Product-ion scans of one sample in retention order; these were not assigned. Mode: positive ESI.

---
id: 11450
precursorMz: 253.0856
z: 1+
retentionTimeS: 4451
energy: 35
peaks:
- [128.8524, 12]
- [130.0188, 6]
- [150.9812, 100]
- [152.0340, 58]
- [198.2308, 4]
- [225.0691, 4]
- [226.1217, 8]
- [238.0673, 16]
- [239.1694, 29]
- [239.9379, 7]

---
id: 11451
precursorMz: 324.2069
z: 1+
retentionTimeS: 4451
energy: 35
peaks:
- [212.1108, 4]
- [268.1319, 100]
- [306.1712, 1]
- [307.1779, 1]

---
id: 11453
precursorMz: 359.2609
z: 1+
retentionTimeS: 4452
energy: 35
peaks:
- [134.8391, 4]
- [175.1640, 6]
- [253.2791, 4]
- [282.2401, 5]
- [315.2553, 5]
- [317.1158, 4]
- [323.2655, 5]
- [328.6949, 4]
- [341.0654, 100]
- [341.8575, 6]

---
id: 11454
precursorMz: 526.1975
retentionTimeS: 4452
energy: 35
peaks:
- [197.2216, 32]
- [297.8937, 36]
- [353.1808, 40]
- [356.1495, 29]
- [384.2057, 38]
- [422.4930, 38]
- [424.4789, 38]
- [479.7363, 100]
- [507.7469, 75]
- [508.7283, 84]

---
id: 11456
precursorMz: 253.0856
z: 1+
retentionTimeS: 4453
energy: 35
peaks:
- [128.9734, 14]
- [129.9635, 5]
- [150.9374, 100]
- [151.9709, 52]
- [180.0972, 3]
- [198.1086, 4]
- [225.1472, 8]
- [226.2260, 11]
- [238.1470, 10]
- [239.1206, 14]

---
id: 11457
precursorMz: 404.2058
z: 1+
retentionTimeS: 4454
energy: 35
peaks:
- [205.0741, 7]
- [256.1978, 10]
- [341.2913, 27]
- [355.1207, 27]
- [358.8245, 7]
- [368.2414, 9]
- [369.2874, 21]
- [372.6663, 11]
- [386.1590, 47]
- [387.0320, 100]

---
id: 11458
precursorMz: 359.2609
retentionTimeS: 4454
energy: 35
peaks:
- [186.9605, 8]
- [211.0944, 5]
- [230.9262, 3]
- [233.0124, 4]
- [247.2122, 3]
- [253.1001, 5]
- [265.0887, 6]
- [313.0129, 3]
- [315.2721, 9]
- [341.2184, 100]

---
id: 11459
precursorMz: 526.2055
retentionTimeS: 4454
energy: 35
peaks:
- [179.1916, 75]
- [236.2661, 46]
- [291.1541, 47]
- [404.3169, 55]
- [427.1743, 53]
- [438.1586, 88]
- [461.9539, 97]
- [463.4116, 51]
- [480.2386, 67]
- [508.8757, 100]

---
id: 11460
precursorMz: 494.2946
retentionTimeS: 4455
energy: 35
peaks:
- [197.2469, 29]
- [207.1020, 36]
- [226.1882, 48]
- [281.2631, 36]
- [408.2625, 33]
- [434.2776, 65]
- [453.3543, 53]
- [464.2290, 29]
- [476.3360, 88]
- [477.2937, 100]

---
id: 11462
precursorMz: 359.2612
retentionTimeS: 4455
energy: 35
peaks:
- [247.0810, 8]
- [251.1348, 10]
- [265.2215, 5]
- [285.1776, 4]
- [309.3510, 4]
- [318.1905, 6]
- [323.3221, 10]
- [331.9121, 4]
- [341.1646, 100]
- [342.0756, 7]

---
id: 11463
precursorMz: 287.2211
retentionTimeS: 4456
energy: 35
peaks:
- [174.9135, 25]
- [203.1581, 12]
- [222.9749, 24]
- [224.9272, 30]
- [240.9577, 12]
- [252.1672, 13]
- [255.2617, 100]
- [268.2726, 13]
- [269.2216, 68]
- [270.0222, 14]

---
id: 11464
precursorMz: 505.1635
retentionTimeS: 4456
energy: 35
peaks:
- [253.1483, 17]
- [347.1668, 18]
- [395.1261, 11]
- [443.3319, 25]
- [447.1723, 32]
- [459.0867, 32]
- [459.8558, 13]
- [486.3150, 21]
- [487.4060, 100]
- [488.2127, 21]

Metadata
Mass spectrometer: LTQ-FT (Thermo Fisher Scientific)
This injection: a blank or control run
Project: LC-MS analysis of parsley
